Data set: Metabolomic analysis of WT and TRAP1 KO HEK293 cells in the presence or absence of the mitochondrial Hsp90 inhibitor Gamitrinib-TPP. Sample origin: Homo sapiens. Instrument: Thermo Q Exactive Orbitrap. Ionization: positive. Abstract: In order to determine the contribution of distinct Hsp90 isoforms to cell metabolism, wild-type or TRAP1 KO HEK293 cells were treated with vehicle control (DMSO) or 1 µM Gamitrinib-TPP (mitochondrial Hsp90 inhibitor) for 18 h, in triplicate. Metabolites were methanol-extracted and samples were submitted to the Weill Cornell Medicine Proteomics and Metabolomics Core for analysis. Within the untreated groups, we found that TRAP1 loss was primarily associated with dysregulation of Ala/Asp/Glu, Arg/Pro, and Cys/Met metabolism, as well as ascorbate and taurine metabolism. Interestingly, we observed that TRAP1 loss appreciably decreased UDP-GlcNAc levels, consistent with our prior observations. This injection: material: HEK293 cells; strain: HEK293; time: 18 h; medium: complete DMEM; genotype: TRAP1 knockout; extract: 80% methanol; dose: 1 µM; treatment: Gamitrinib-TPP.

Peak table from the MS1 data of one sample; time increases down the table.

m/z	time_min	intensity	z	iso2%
213.098	14.77	9.1e4	-	-
294.058	14.77	3.9e4	-	-
380.112	14.77	2.9e4	-	-
466.014	14.77	2.8e4	-	-
604.936	14.79	1.5e4	-	-
523.971	14.81	8.3e4	1	-
775.212	14.81	4.8e4	-	-
548.973	14.81	3.9e4	-	-
522.932	14.81	3.8e4	-	-
626.904	14.81	3.3e4	-	-
544.914	14.81	3.2e4	-	-
541.982	14.81	2.5e4	-	-
549.970	14.81	1.9e4	-	-
724.881	14.81	1.5e4	-	-
277.032	14.83	7.0e4	-	-
259.021	14.83	5.5e4	-	-
299.014	14.83	4.3e4	-	-
264.054	14.83	3.3e4	-	-
648.890	14.83	3.1e4	-	-
564.998	14.83	3.0e4	-	-
519.029	14.83	2.1e4	-	-
646.891	14.83	1.6e4	-	-
524.956	14.86	5.0e4	-	-
338.030	14.86	4.4e4	-	-
621.947	14.86	1.5e4	-	-
528.940	14.88	2.2e5	1	-
547.972	14.88	1.3e5	-	-
563.949	14.88	3.0e4	-	-
588.906	14.88	2.3e4	-	-
604.921	14.88	2.2e4	-	-
356.076	14.88	1.9e4	-	-
451.149	14.88	1.6e4	-	-
566.924	14.90	3.3e4	-	-
561.969	14.90	3.1e4	-	-
599.979	14.90	2.6e4	-	-
569.953	14.90	1.6e4	-	-
439.156	14.92	7.6e4	1	-
550.922	14.94	3.3e4	-	-
648.899	14.99	2.5e4	-	-
310.009	15.03	5.5e4	-	-
